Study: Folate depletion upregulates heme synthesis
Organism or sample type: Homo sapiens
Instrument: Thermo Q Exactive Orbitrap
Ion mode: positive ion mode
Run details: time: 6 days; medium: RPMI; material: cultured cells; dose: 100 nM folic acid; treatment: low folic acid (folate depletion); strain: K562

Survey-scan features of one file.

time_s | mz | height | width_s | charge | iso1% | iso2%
288 | 176.114 | 1.0e7 | 17 | - | - | -
288 | 172.107 | 2.5e6 | 15 | - | - | -
288 | 165.066 | 2.5e6 | 22 | - | - | -
288 | 126.101 | 2.0e6 | 15 | - | - | -
288 | 103.054 | 1.7e6 | 15 | 1 | 9 | -
291 | 129.105 | 6.9e6 | 17 | - | - | -
291 | 223.069 | 5.4e6 | 17 | 1 | 8 | -
295 | 141.030 | 4.2e6 | 17 | 1 | 6 | -
295 | 256.082 | 1.9e6 | 17 | 1 | 14 | -
295 | 343.114 | 1.8e6 | 19 | 1 | 17 | -
297 | 150.076 | 8.9e6 | 24 | 1 | 6 | -
299 | 242.066 | 1.2e7 | 33 | 1 | 10 | 1
299 | 246.061 | 5.5e6 | 22 | 1 | 10 | -
301 | 204.087 | 2.2e6 | 20 | 1 | 9 | -
301 | 241.082 | 1.7e6 | 41 | 1 | 12 | -
301 | 183.029 | 1.7e6 | 22 | 1 | 10 | -
308 | 183.077 | 6.6e6 | 17 | 1 | 8 | -
310 | 317.098 | 9.4e6 | 28 | 1 | 13 | 2
310 | 227.103 | 1.7e6 | 33 | 1 | 13 | -
314 | 173.092 | 6.6e7 | 9 | - | - | -
319 | 86.097 | 9.5e6 | 6 | - | - | -
319 | 247.093 | 7.0e6 | 17 | 1 | 9 | -
319 | 174.096 | 5.1e6 | 15 | 1 | 8 | -
319 | 104.071 | 3.3e6 | 17 | 1 | 4 | -
319 | 173.056 | 2.9e6 | 19 | 1 | 8 | -
319 | 155.082 | 2.7e6 | 17 | 1 | 8 | -
321 | 111.055 | 4.4e7 | 9 | 1 | 7 | -
323 | 129.066 | 2.3e7 | 15 | 1 | 5 | -
323 | 308.098 | 2.4e6 | 21 | 1 | 12 | -
325 | 86.097 | 2.4e7 | 15 | 1 | 6 | -
325 | 219.098 | 1.7e6 | 19 | 1 | 9 | -
327 | 132.102 | 6.6e7 | 15 | 1 | 6 | -
327 | 171.077 | 4.4e6 | 28 | - | - | -
327 | 139.119 | 3.9e6 | 17 | - | - | -
332 | 148.061 | 2.6e6 | 39 | 1 | 7 | -
332 | 159.077 | 2.5e6 | 15 | 1 | 7 | -
334 | 158.045 | 2.8e6 | 17 | 1 | 7 | -
334 | 171.124 | 2.2e6 | 17 | 1 | 9 | -
338 | 162.076 | 5.0e6 | 9 | - | - | -
343 | 184.024 | 1.0e7 | 35 | 1 | 8 | -
343 | 186.076 | 2.3e6 | 17 | 1 | 9 | -
345 | 277.103 | 2.1e6 | 32 | 1 | 13 | -
349 | 259.093 | 4.4e6 | 30 | 1 | 11 | -
351 | 86.097 | 2.6e7 | 11 | 1 | 5 | -
351 | 195.038 | 3.2e6 | 15 | 1 | 7 | -
353 | 132.102 | 5.7e7 | 17 | 1 | 6 | -
353 | 139.119 | 3.9e6 | 17 | - | - | -
353 | 194.103 | 3.3e6 | 15 | 1 | 8 | -
353 | 304.150 | 2.7e6 | 13 | 1 | 13 | -
356 | 118.086 | 3.1e7 | 15 | 1 | 5 | -
364 | 150.059 | 9.8e6 | 9 | - | - | -
364 | 171.077 | 4.0e6 | 33 | 1 | 9 | -
366 | 201.135 | 1.7e6 | 15 | 1 | 10 | -
369 | 173.056 | 9.2e6 | 30 | 1 | 7 | -
369 | 231.098 | 8.1e6 | 54 | 1 | 9 | -
369 | 253.080 | 2.1e6 | 24 | 1 | 9 | -
369 | 218.114 | 2.0e6 | 15 | 1 | 9 | -
371 | 188.071 | 8.2e6 | 20 | 1 | 11 | -
371 | 205.097 | 5.1e6 | 20 | 1 | 12 | -
373 | 150.059 | 1.6e7 | 15 | 1 | 5 | 4
373 | 133.032 | 4.9e6 | 17 | 1 | 5 | 3
375 | 203.103 | 2.6e7 | 17 | 1 | 8 | 1
380 | 185.056 | 2.2e6 | 26 | 1 | 8 | -
384 | 146.165 | 2.2e6 | 46 | - | - | -
388 | 159.077 | 5.5e6 | 13 | 1 | 6 | -
390 | 141.066 | 6.5e6 | 17 | 1 | 7 | -
395 | 271.092 | 3.5e7 | 11 | 1 | 11 | 1
395 | 242.114 | 7.9e6 | 9 | 1 | 11 | -
395 | 130.050 | 4.4e6 | 9 | - | - | -
395 | 109.040 | 2.8e6 | 9 | - | - | -
395 | 156.029 | 1.8e6 | 11 | - | - | -
397 | 329.050 | 1.3e8 | 9 | 1 | 14 | 2
397 | 374.108 | 3.5e7 | 11 | 1 | 16 | 3
397 | 346.077 | 2.8e7 | 9 | 1 | 13 | 3
397 | 351.032 | 2.0e7 | 11 | 1 | 13 | 2
397 | 448.109 | 7.1e6 | 9 | 1 | 22 | -
397 | 171.040 | 4.5e6 | 9 | 1 | 6 | -
397 | 333.093 | 4.5e6 | 9 | 1 | 12 | -
397 | 367.006 | 4.1e6 | 9 | 1 | 13 | 7
397 | 201.087 | 4.0e6 | 13 | 1 | 10 | -
397 | 127.050 | 3.4e6 | 9 | - | - | -
397 | 336.093 | 3.3e6 | 11 | 1 | 13 | -
397 | 120.066 | 3.1e6 | 37 | - | - | -
397 | 432.114 | 2.6e6 | 9 | 1 | 14 | -
397 | 214.082 | 1.6e6 | 9 | - | - | -
399 | 102.055 | 3.1e6 | 43 | - | - | -
399 | 198.040 | 1.7e6 | 17 | 1 | 9 | -
399 | 164.056 | 1.6e6 | 11 | - | - | -
401 | 189.040 | 2.0e7 | 13 | 1 | 8 | -
401 | 129.018 | 1.0e7 | 13 | 1 | 6 | -
401 | 205.119 | 2.3e6 | 13 | 1 | 9 | -
401 | 204.051 | 2.1e6 | 13 | - | - | -
401 | 374.072 | 1.7e6 | 13 | 1 | 16 | -
401 | 357.045 | 1.5e6 | 13 | 1 | 13 | -
403 | 211.022 | 3.4e6 | 13 | 1 | 7 | -
408 | 344.061 | 1.7e6 | 17 | 1 | 15 | -
412 | 157.061 | 4.3e6 | 13 | 1 | 7 | -
412 | 292.049 | 3.3e6 | 13 | 1 | 10 | 4
414 | 289.055 | 5.5e6 | 15 | 1 | 12 | 2
414 | 334.113 | 2.3e6 | 13 | 1 | 15 | -
414 | 208.082 | 2.1e6 | 22 | 1 | 6 | -
416 | 406.135 | 1.8e6 | 11 | 1 | 19 | -
418 | 173.056 | 2.8e6 | 20 | 1 | 7 | -
421 | 118.086 | 2.6e7 | 15 | 1 | 6 | -
421 | 72.081 | 5.7e6 | 13 | 1 | 5 | -
421 | 124.100 | 2.7e6 | 13 | - | - | -
421 | 195.038 | 1.8e6 | 17 | - | - | -
423 | 127.050 | 1.8e6 | 13 | - | - | -
425 | 214.082 | 2.0e6 | 20 | 1 | 9 | 6
427 | 129.066 | 3.7e6 | 15 | 1 | 5 | -
427 | 256.045 | 2.1e6 | 13 | 1 | 8 | -
427 | 217.082 | 1.7e6 | 17 | 1 | 10 | -
427 | 186.040 | 1.6e6 | 15 | 1 | 7 | -
432 | 177.051 | 5.2e6 | 15 | 1 | 6 | -
432 | 145.025 | 3.5e6 | 11 | 1 | 6 | -
436 | 116.071 | 4.2e8 | 15 | 1 | 0 | -
436 | 117.074 | 2.6e7 | 17 | 1 | 2 | 1
436 | 70.065 | 1.1e7 | 11 | 1 | 7 | -
436 | 261.108 | 1.0e7 | 19 | 1 | 11 | 2
438 | 122.085 | 7.7e6 | 17 | - | - | -
438 | 116.075 | 3.3e6 | 6 | 1 | 12 | 59
438 | 146.165 | 2.6e6 | 30 | 1 | 9 | -
440 | 241.155 | 2.9e6 | 17 | 1 | 13 | -
440 | 269.075 | 1.6e6 | 11 | - | - | -
442 | 113.035 | 1.6e6 | 13 | - | - | -
447 | 247.093 | 1.5e7 | 17 | 1 | 9 | 1
449 | 118.086 | 4.2e6 | 80 | - | - | -
449 | 206.103 | 2.7e6 | 13 | 1 | 8 | -
449 | 478.113 | 2.4e6 | 15 | 1 | 21 | -
451 | 182.081 | 3.2e7 | 15 | 1 | 10 | -
451 | 165.055 | 1.1e7 | 13 | 1 | 10 | -
451 | 136.076 | 9.1e6 | 13 | 1 | 10 | -
451 | 123.044 | 4.4e6 | 13 | 1 | 9 | -
451 | 192.109 | 3.9e6 | 15 | - | - | -
451 | 119.049 | 2.6e6 | 13 | 1 | 8 | -
451 | 147.044 | 2.5e6 | 13 | 1 | 11 | -
455 | 175.072 | 8.6e6 | 13 | 1 | 6 | -
455 | 171.077 | 2.0e6 | 19 | 1 | 8 | 5
455 | 157.061 | 1.7e6 | 15 | 1 | 6 | -
455 | 242.030 | 1.7e6 | 15 | 1 | 7 | -
458 | 189.087 | 6.0e6 | 15 | 1 | 7 | -
460 | 122.081 | 8.1e6 | 15 | 1 | 5 | -
462 | 257.027 | 3.4e6 | 13 | 1 | 8 | -
464 | 318.082 | 5.5e6 | 13 | 1 | 12 | 2
464 | 89.035 | 4.3e6 | 7 | - | - | -
466 | 162.113 | 5.7e6 | 13 | 1 | 7 | -
468 | 146.165 | 2.6e6 | 33 | - | - | -
468 | 146.118 | 2.3e6 | 13 | 1 | 8 | -
468 | 266.069 | 1.6e6 | 13 | 1 | 11 | -
475 | 89.035 | 8.2e7 | 11 | 1 | 2 | 1
475 | 177.062 | 6.0e6 | 11 | 1 | 4 | 2
475 | 200.103 | 2.9e6 | 24 | 1 | 10 | -
477 | 261.108 | 3.1e7 | 15 | 1 | 11 | 1
479 | 175.072 | 3.7e6 | 15 | 1 | 8 | -
484 | 155.045 | 1.6e6 | 22 | - | - | -
484 | 188.035 | 1.6e6 | 9 | - | - | -
486 | 225.048 | 3.1e6 | 9 | - | - | -
488 | 166.054 | 3.8e7 | 15 | 1 | 5 | 5
488 | 172.067 | 1.6e7 | 13 | - | - | -
488 | 149.027 | 5.7e6 | 13 | 1 | 5 | 5
488 | 154.044 | 2.0e6 | 13 | - | - | -
490 | 203.067 | 1.8e7 | 13 | 1 | 8 | -
490 | 185.056 | 8.5e6 | 13 | 1 | 8 | -
490 | 167.045 | 2.9e6 | 13 | - | - | -
490 | 137.035 | 2.4e6 | 13 | 1 | 7 | -
492 | 214.071 | 2.4e6 | 15 | 1 | 10 | -
492 | 374.070 | 2.3e6 | 17 | 1 | 11 | -
494 | 178.071 | 1.3e7 | 13 | 1 | 7 | -
494 | 247.057 | 4.6e6 | 13 | 1 | 6 | -
494 | 175.119 | 2.4e6 | 17 | 1 | 7 | -
496 | 159.027 | 6.1e6 | 13 | 1 | 5 | -
496 | 314.054 | 2.9e6 | 11 | 1 | 8 | -
496 | 300.071 | 2.3e6 | 13 | 1 | 12 | -
496 | 171.113 | 1.9e6 | 251 | 1 | 10 | -
496 | 311.029 | 1.6e6 | 15 | 1 | 10 | -
499 | 254.069 | 6.9e6 | 13 | 1 | 9 | 4
499 | 303.049 | 3.1e6 | 19 | 1 | 9 | -
499 | 104.071 | 1.8e6 | 73 | - | - | -
501 | 258.110 | 7.0e6 | 15 | 1 | 8 | -
503 | 331.077 | 2.2e7 | 15 | 1 | 13 | 2
503 | 243.011 | 1.6e6 | 11 | - | - | -
507 | 212.056 | 9.8e6 | 11 | 1 | 9 | -
507 | 238.056 | 3.9e6 | 11 | 1 | 9 | -
509 | 212.095 | 2.3e7 | 21 | - | - | -
509 | 147.040 | 1.1e7 | 9 | 1 | 5 | -
509 | 334.077 | 6.3e6 | 11 | 1 | 12 | -
509 | 298.094 | 6.3e6 | 11 | 1 | 9 | -
509 | 258.045 | 3.0e6 | 11 | - | - | -
509 | 245.066 | 2.8e6 | 11 | 1 | 9 | -
509 | 204.051 | 2.4e6 | 11 | - | - | -
509 | 369.114 | 2.3e6 | 11 | - | - | -
509 | 172.024 | 2.0e6 | 13 | 1 | 8 | -
509 | 239.139 | 1.6e6 | 39 | 1 | 15 | -
509 | 308.091 | 1.5e6 | 28 | 1 | 15 | -
511 | 219.098 | 8.8e6 | 15 | 1 | 8 | -
511 | 274.092 | 4.0e6 | 13 | 1 | 10 | 16
511 | 338.050 | 1.8e6 | 11 | - | - | -
511 | 713.068 | 1.6e6 | 11 | - | - | -
514 | 198.098 | 1.5e7 | 9 | 1 | 6 | -
514 | 275.088 | 6.0e6 | 11 | 1 | 10 | -
514 | 180.087 | 5.8e6 | 9 | 1 | 6 | -
514 | 114.055 | 3.6e6 | 13 | 1 | 5 | -
514 | 159.040 | 3.4e6 | 11 | 1 | 5 | -
514 | 342.120 | 2.5e6 | 11 | - | - | -
514 | 145.050 | 2.2e6 | 9 | - | - | -
514 | 216.581 | 1.6e6 | 15 | - | - | -
516 | 203.053 | 2.1e7 | 11 | 1 | 6 | 1
516 | 432.155 | 4.7e6 | 17 | 1 | 16 | 3
516 | 263.074 | 1.8e6 | 19 | - | - | -
516 | 213.099 | 1.8e6 | 19 | - | - | -
518 | 349.118 | 1.6e6 | 21 | 1 | 13 | -
522 | 120.066 | 2.7e7 | 13 | 1 | 5 | 1
522 | 441.163 | 2.4e7 | 13 | 1 | 21 | 3
522 | 102.055 | 4.8e6 | 13 | 1 | 6 | -
522 | 74.060 | 3.0e6 | 13 | 1 | 5 | -
524 | 156.077 | 6.4e7 | 15 | 1 | 7 | -
524 | 110.071 | 7.1e6 | 15 | 1 | 10 | -
526 | 280.092 | 1.0e7 | 13 | 1 | 9 | -
526 | 86.060 | 2.8e6 | 6 | - | - | -
526 | 251.124 | 2.0e6 | 15 | - | - | -
529 | 258.110 | 5.9e8 | 15 | 1 | 9 | 1
529 | 104.107 | 5.8e6 | 15 | 1 | 8 | -
529 | 336.087 | 2.8e6 | 15 | 1 | 12 | -
529 | 259.108 | 1.9e6 | 15 | - | - | -
529 | 184.074 | 1.8e6 | 24 | - | - | -
529 | 284.106 | 1.8e6 | 15 | - | - | -
529 | 125.000 | 1.7e6 | 11 | - | - | -
531 | 132.066 | 1.1e8 | 15 | 1 | 5 | 1
531 | 132.077 | 7.0e7 | 13 | 1 | 3 | -
531 | 86.060 | 5.1e6 | 11 | 1 | 5 | -
531 | 130.069 | 3.2e6 | 6 | - | - | -
531 | 258.099 | 2.5e6 | 15 | - | - | -
531 | 362.084 | 2.0e6 | 15 | 1 | 13 | -
531 | 446.159 | 1.7e6 | 15 | 1 | 13 | -
533 | 90.055 | 2.0e6 | 17 | - | - | -
535 | 187.035 | 4.9e6 | 13 | 1 | 5 | -
537 | 129.066 | 1.9e8 | 13 | 1 | 5 | -
537 | 83.060 | 4.7e6 | 13 | 1 | 4 | -
537 | 230.096 | 3.4e6 | 15 | - | - | -
542 | 203.053 | 9.1e6 | 9 | 1 | 6 | -
542 | 320.091 | 6.6e6 | 11 | 1 | 11 | 3
542 | 348.070 | 3.8e6 | 13 | 1 | 11 | -
542 | 342.073 | 2.4e6 | 11 | 1 | 16 | -
542 | 243.098 | 2.2e6 | 22 | 1 | 10 | -
542 | 391.102 | 1.9e6 | 9 | - | - | -
546 | 146.165 | 5.4e6 | 17 | 1 | 7 | -
548 | 146.093 | 2.0e7 | 13 | - | - | -
548 | 664.117 | 1.7e7 | 15 | 1 | 26 | 6
548 | 332.562 | 1.6e7 | 13 | 2 | 23 | -
548 | 169.059 | 5.9e6 | 19 | - | - | -
548 | 123.055 | 5.3e6 | 15 | 1 | 7 | -
548 | 542.069 | 2.6e6 | 13 | 1 | 22 | -
550 | 84.045 | 2.7e7 | 9 | 1 | 4 | -
550 | 130.055 | 3.0e6 | 17 | - | - | -
550 | 130.054 | 2.0e6 | 17 | - | - | -
550 | 147.070 | 1.7e6 | 15 | - | - | -
552 | 130.045 | 3.1e6 | 9 | - | - | -
552 | 102.055 | 1.7e6 | 15 | - | - | -
554 | 147.077 | 4.6e8 | 17 | 1 | 6 | 1
554 | 130.050 | 4.6e8 | 17 | 1 | 6 | 1
554 | 101.071 | 8.8e6 | 11 | 1 | 4 | -
554 | 148.074 | 3.7e6 | 15 | 1 | 7 | -
554 | 249.108 | 1.9e6 | 22 | - | - | -
557 | 84.045 | 2.6e7 | 11 | - | - | -
559 | 126.022 | 2.7e6 | 13 | - | - | -
559 | 147.084 | 2.0e6 | 17 | - | - | -
561 | 133.061 | 1.8e7 | 9 | 1 | 5 | 1
561 | 87.055 | 2.0e6 | 6 | - | - | -
563 | 90.055 | 5.9e6 | 9 | - | - | -
565 | 118.086 | 3.3e6 | 56 | - | - | -
572 | 308.091 | 3.2e8 | 13 | 1 | 11 | 4
572 | 104.071 | 1.8e7 | 13 | 1 | 4 | -
572 | 179.049 | 6.1e6 | 13 | 1 | 6 | 4
572 | 87.044 | 5.0e6 | 13 | 1 | 5 | -
572 | 86.060 | 4.4e6 | 13 | 1 | 4 | -
572 | 615.175 | 2.7e6 | 11 | 1 | 26 | 10
572 | 233.059 | 2.2e6 | 13 | 1 | 11 | -
574 | 478.113 | 3.6e6 | 13 | 1 | 20 | -
576 | 330.073 | 1.2e7 | 19 | 1 | 13 | 4
576 | 120.066 | 1.9e6 | 13 | - | - | -
578 | 399.145 | 1.7e7 | 15 | 1 | 16 | 4
578 | 346.047 | 1.8e6 | 19 | - | - | -
580 | 76.039 | 1.8e6 | 15 | - | - | -
582 | 148.061 | 2.4e8 | 15 | 1 | 5 | 1
582 | 84.045 | 1.7e7 | 13 | 1 | 4 | -
582 | 102.055 | 1.3e7 | 13 | 1 | 4 | -
582 | 106.050 | 6.9e6 | 13 | 1 | 3 | -
582 | 184.082 | 4.7e6 | 13 | - | - | -
582 | 216.063 | 2.4e6 | 13 | - | - | -
582 | 513.140 | 1.6e6 | 15 | 1 | 21 | -
584 | 184.074 | 7.5e8 | 17 | 1 | 5 | 1
584 | 367.139 | 2.1e7 | 13 | 1 | 13 | 2
584 | 176.056 | 6.0e6 | 13 | 1 | 8 | -
584 | 158.045 | 3.1e6 | 13 | - | - | -
584 | 125.000 | 2.8e6 | 17 | - | - | -
584 | 185.071 | 2.3e6 | 17 | - | - | -
587 | 206.055 | 6.2e6 | 15 | 1 | 5 | -
587 | 258.110 | 5.4e6 | 9 | - | - | -
587 | 184.067 | 5.0e6 | 13 | - | - | -
589 | 146.165 | 3.8e6 | 28 | - | - | -
593 | 262.051 | 1.5e7 | 26 | 1 | 4 | 2
593 | 116.034 | 3.0e6 | 9 | - | - | -
595 | 134.045 | 2.3e7 | 13 | 1 | 4 | 1
595 | 88.039 | 4.9e6 | 11 | 1 | 3 | -
597 | 184.084 | 1.6e6 | 26 | - | - | -
602 | 428.037 | 3.1e6 | 15 | 1 | 15 | 3
604 | 339.070 | 2.3e7 | 13 | 1 | 9 | 2
604 | 489.115 | 2.7e6 | 13 | 1 | 17 | -
608 | 608.090 | 5.3e6 | 15 | 1 | 20 | 5
608 | 120.066 | 3.7e6 | 22 | - | - | -
608 | 212.043 | 3.0e6 | 11 | - | - | -
608 | 245.113 | 1.7e6 | 13 | - | - | -
610 | 204.087 | 2.8e6 | 17 | 1 | 8 | -
610 | 210.040 | 1.6e6 | 15 | 1 | 9 | -
612 | 166.071 | 7.7e7 | 22 | 1 | 6 | 1
617 | 104.107 | 7.0e7 | 15 | 1 | 0 | -
617 | 147.077 | 4.8e7 | 9 | 1 | 5 | -
617 | 130.050 | 4.6e7 | 9 | 1 | 5 | -
617 | 258.110 | 2.0e7 | 9 | - | - | -
617 | 129.066 | 6.2e6 | 9 | - | - | -
617 | 116.071 | 5.3e6 | 9 | - | - | -
617 | 84.045 | 4.8e6 | 9 | - | - | -
617 | 118.086 | 4.8e6 | 395 | 1 | 7 | -
617 | 132.066 | 4.2e6 | 9 | - | - | -
617 | 105.110 | 4.1e6 | 13 | 1 | 3 | -
617 | 132.077 | 3.1e6 | 9 | - | - | -
617 | 330.073 | 1.9e6 | 15 | 1 | 13 | -
621 | 231.098 | 2.1e6 | 11 | 1 | 10 | -
625 | 241.031 | 3.5e6 | 15 | 1 | 6 | -
628 | 146.165 | 5.7e6 | 20 | 1 | 7 | -
628 | 230.066 | 2.1e6 | 24 | 1 | 11 | -
630 | 265.112 | 7.8e6 | 35 | 1 | 12 | 4
630 | 122.071 | 2.2e6 | 35 | 1 | 7 | -
632 | 142.027 | 2.3e6 | 15 | - | - | -
647 | 246.061 | 6.6e6 | 15 | 1 | 10 | 1
649 | 223.075 | 3.5e6 | 11 | 1 | 8 | 4
649 | 244.079 | 2.5e6 | 13 | 1 | 10 | -
652 | 203.053 | 3.9e7 | 13 | 1 | 7 | 1
652 | 130.050 | 7.5e6 | 11 | 1 | 6 | -
652 | 148.061 | 6.0e6 | 13 | 1 | 6 | 2
652 | 383.116 | 4.9e6 | 9 | 1 | 12 | -
654 | 308.091 | 1.5e7 | 37 | 1 | 11 | 4
654 | 147.077 | 5.2e6 | 11 | 1 | 6 | -
658 | 508.004 | 2.3e7 | 15 | 1 | 11 | 3
658 | 287.064 | 1.1e7 | 15 | 1 | 7 | 2
658 | 529.973 | 6.0e6 | 15 | 1 | 24 | 16
662 | 405.010 | 2.8e6 | 15 | 1 | 11 | -
667 | 351.067 | 2.3e6 | 17 | 1 | 13 | 3
667 | 231.011 | 2.1e6 | 19 | 1 | 9 | -
667 | 621.194 | 1.9e6 | 30 | 2 | 58 | -
667 | 621.570 | 1.7e6 | 30 | - | - | -
669 | 710.078 | 3.6e6 | 30 | - | - | -
669 | 709.935 | 3.3e6 | 28 | - | - | -
669 | 621.319 | 2.4e6 | 28 | - | - | -
669 | 621.444 | 2.2e6 | 28 | - | - | -
669 | 291.130 | 2.2e6 | 11 | 1 | 14 | -
671 | 709.792 | 2.6e6 | 30 | - | - | -
671 | 710.221 | 2.4e6 | 30 | - | - | -
671 | 710.365 | 1.8e6 | 26 | - | - | -
675 | 148.061 | 5.5e6 | 15 | 1 | 6 | -
675 | 327.080 | 4.9e6 | 15 | 1 | 12 | -
678 | 305.098 | 1.1e7 | 13 | 1 | 13 | 2
678 | 350.156 | 2.6e6 | 13 | 1 | 13 | 2
678 | 243.072 | 1.6e6 | 15 | 1 | 9 | 6
680 | 375.115 | 6.1e7 | 15 | 1 | 14 | 2
680 | 427.095 | 2.8e6 | 13 | 1 | 16 | 7
682 | 277.103 | 1.7e6 | 13 | 1 | 11 | -
684 | 74.097 | 1.7e6 | 11 | - | - | -
688 | 242.642 | 4.7e6 | 17 | 2 | 23 | -
704 | 146.165 | 1.6e6 | 24 | 1 | 8 | -
706 | 169.097 | 3.0e6 | 28 | 1 | 9 | -
706 | 635.142 | 2.2e6 | 13 | 1 | 22 | 8
708 | 613.159 | 2.1e7 | 13 | 1 | 24 | 10
708 | 307.083 | 2.0e7 | 15 | 2 | 25 | -
721 | 484.976 | 8.0e6 | 13 | 1 | 10 | 3
721 | 506.945 | 3.4e6 | 15 | 1 | 22 | 15
721 | 502.003 | 2.9e6 | 13 | 1 | 10 | 4
721 | 276.196 | 2.9e6 | 535 | 1 | 18 | 2
721 | 499.003 | 1.8e6 | 15 | 1 | 10 | -
723 | 310.009 | 1.6e6 | 13 | 1 | 6 | -
726 | 322.993 | 4.6e6 | 17 | 1 | 7 | 2
726 | 341.003 | 1.6e6 | 17 | 1 | 7 | 3
732 | 215.016 | 1.8e6 | 15 | 1 | 8 | -
734 | 147.077 | 7.9e6 | 9 | - | - | -
734 | 130.050 | 6.0e6 | 9 | 1 | 6 | -
734 | 148.061 | 3.1e6 | 9 | - | - | -
741 | 483.993 | 1.9e6 | 15 | 1 | 9 | 3
767 | 116.071 | 1.8e6 | 18 | 1 | 7 | -
767 | 133.097 | 1.6e6 | 20 | 1 | 6 | -
811 | 137.071 | 5.9e7 | 33 | 1 | 7 | -
813 | 322.077 | 7.3e6 | 13 | 1 | 12 | 2
813 | 344.059 | 4.9e6 | 13 | 1 | 12 | 2
833 | 246.181 | 2.8e6 | 22 | 1 | 12 | -
839 | 147.113 | 7.7e6 | 20 | 1 | 7 | 1
839 | 130.086 | 5.2e6 | 20 | 1 | 6 | -
874 | 158.093 | 1.9e6 | 26 | - | - | -
876 | 175.119 | 1.6e8 | 28 | 1 | 7 | -
876 | 176.116 | 2.2e6 | 28 | 1 | 6 | -
879 | 185.127 | 3.9e6 | 28 | - | - | -
1078 | 158.165 | 2.8e6 | 88 | 1 | 9 | -
